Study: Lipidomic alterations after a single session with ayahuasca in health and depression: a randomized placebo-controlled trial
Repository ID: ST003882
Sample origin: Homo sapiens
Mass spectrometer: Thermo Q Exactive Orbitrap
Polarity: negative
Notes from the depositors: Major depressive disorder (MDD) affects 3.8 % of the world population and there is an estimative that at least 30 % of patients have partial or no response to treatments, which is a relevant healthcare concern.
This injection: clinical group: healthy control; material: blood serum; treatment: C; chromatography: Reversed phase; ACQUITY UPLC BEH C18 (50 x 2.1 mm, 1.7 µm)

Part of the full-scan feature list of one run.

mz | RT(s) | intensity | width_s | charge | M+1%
425.040 | 203 | 7.9e4 | 6 | - | -
334.970 | 203 | 7.1e4 | 4 | - | -
225.113 | 203 | 7.1e4 | 11 | - | -
447.035 | 203 | 5.9e4 | 4 | - | -
365.031 | 203 | 2.5e5 | 15 | - | -
204.026 | 203 | 2.3e5 | 23 | - | -
344.999 | 203 | 2.1e5 | 16 | - | -
203.983 | 203 | 1.6e5 | 40 | - | -
424.856 | 203 | 1.4e5 | 74 | - | -
218.043 | 203 | 6.6e4 | 15 | - | -
519.279 | 203 | 6.1e4 | 12 | - | -
343.037 | 204 | 3.7e5 | 13 | 1 | 30
476.984 | 204 | 2.6e5 | 16 | - | -
176.981 | 204 | 1.9e5 | 23 | - | -
157.036 | 204 | 1.4e5 | 18 | - | -
392.893 | 204 | 1.3e5 | 10 | - | -
217.021 | 204 | 1.1e5 | 17 | - | -
159.015 | 204 | 9.9e4 | 26 | - | -
197.118 | 204 | 7.4e4 | 10 | - | -
229.144 | 204 | 6.6e4 | 22 | - | -
379.004 | 205 | 3.4e5 | 13 | - | -
314.916 | 205 | 3.3e5 | 23 | - | -
318.995 | 205 | 3.0e5 | 24 | - | -
174.992 | 205 | 3.0e5 | 37 | - | -
469.885 | 205 | 2.5e5 | 129 | - | -
336.952 | 205 | 2.3e5 | 16 | - | -
302.999 | 205 | 1.6e5 | 29 | - | -
364.928 | 205 | 1.0e5 | 24 | - | -
309.032 | 205 | 9.1e4 | 23 | - | -
117.056 | 205 | 8.1e4 | 21 | - | -
412.937 | 205 | 7.8e4 | 26 | - | -
414.873 | 205 | 7.3e4 | 54 | - | -
363.008 | 205 | 6.4e4 | 12 | - | -
272.923 | 205 | 6.0e4 | 13 | - | -
287.912 | 206 | 3.6e5 | 145 | - | -
400.998 | 206 | 3.0e5 | 23 | 1 | 20
217.017 | 206 | 1.8e5 | 23 | - | -
380.005 | 206 | 1.7e5 | 7 | - | -
146.960 | 206 | 9.4e4 | 5 | - | -
599.007 | 206 | 9.0e4 | 16 | - | -
441.018 | 206 | 3.5e5 | 20 | 1 | 35
222.976 | 206 | 1.5e5 | 21 | - | -
224.993 | 206 | 1.5e5 | 36 | - | -
221.999 | 206 | 1.5e5 | 16 | - | -
125.900 | 206 | 1.2e5 | 11 | - | -
178.978 | 206 | 9.2e4 | 18 | - | -
279.039 | 206 | 8.9e4 | 18 | - | -
367.886 | 206 | 8.4e4 | 56 | - | -
173.045 | 206 | 7.2e4 | 15 | - | -
240.932 | 206 | 7.0e4 | 6 | - | -
215.165 | 206 | 6.9e4 | 38 | - | -
523.021 | 206 | 6.6e4 | 9 | - | -
216.994 | 207 | 3.8e5 | 32 | - | -
360.977 | 207 | 2.6e5 | 34 | - | -
269.013 | 207 | 2.1e5 | 22 | - | -
216.989 | 207 | 2.0e5 | 23 | - | -
517.004 | 207 | 1.8e5 | 15 | 1 | 29
188.010 | 207 | 1.4e5 | 13 | - | -
477.986 | 207 | 1.1e5 | 16 | - | -
178.951 | 207 | 8.0e4 | 18 | - | -
153.039 | 207 | 8.0e4 | 6 | - | -
510.918 | 207 | 8.0e4 | 12 | - | -
319.996 | 207 | 7.7e4 | 12 | - | -
476.278 | 207 | 7.5e4 | 5 | - | -
257.946 | 207 | 7.3e4 | 10 | - | -
188.005 | 207 | 7.0e4 | 14 | - | -
350.948 | 207 | 6.4e4 | 4 | - | -
338.949 | 207 | 6.3e4 | 7 | - | -
315.935 | 207 | 6.2e4 | 8 | - | -
532.981 | 208 | 1.9e5 | 29 | - | -
408.870 | 208 | 1.5e5 | 60 | - | -
442.980 | 208 | 1.2e5 | 32 | - | -
418.955 | 208 | 7.7e4 | 26 | - | -
353.929 | 208 | 7.7e4 | 29 | - | -
169.017 | 208 | 7.4e4 | 23 | - | -
361.011 | 209 | 2.8e5 | 19 | - | -
328.959 | 209 | 2.6e5 | 204 | - | -
330.947 | 209 | 1.7e5 | 38 | - | -
201.036 | 209 | 1.6e5 | 10 | - | -
416.974 | 209 | 9.2e4 | 11 | - | -
329.161 | 209 | 9.0e4 | 54 | - | -
259.155 | 209 | 8.7e4 | 12 | - | -
426.853 | 209 | 7.1e4 | 28 | - | -
156.951 | 209 | 6.3e4 | 12 | - | -
337.952 | 209 | 6.1e4 | 16 | - | -
470.262 | 209 | 6.0e4 | 9 | - | -
467.313 | 209 | 1.9e5 | 7 | - | -
315.916 | 209 | 8.7e4 | 21 | - | -
452.874 | 209 | 7.0e4 | 4 | - | -
327.254 | 209 | 6.3e4 | 5 | - | -
219.999 | 210 | 1.0e5 | 14 | - | -
401.218 | 210 | 7.6e4 | 4 | - | -
161.045 | 210 | 7.0e4 | 12 | - | -
200.951 | 210 | 6.2e4 | 18 | - | -
216.984 | 211 | 8.9e4 | 8 | - | -
331.176 | 211 | 6.7e4 | 6 | - | -
343.176 | 211 | 5.9e4 | 9 | - | -
223.798 | 212 | 1.2e5 | 12 | - | -
194.982 | 212 | 9.5e4 | 26 | - | -
211.931 | 212 | 9.0e4 | 96 | - | -
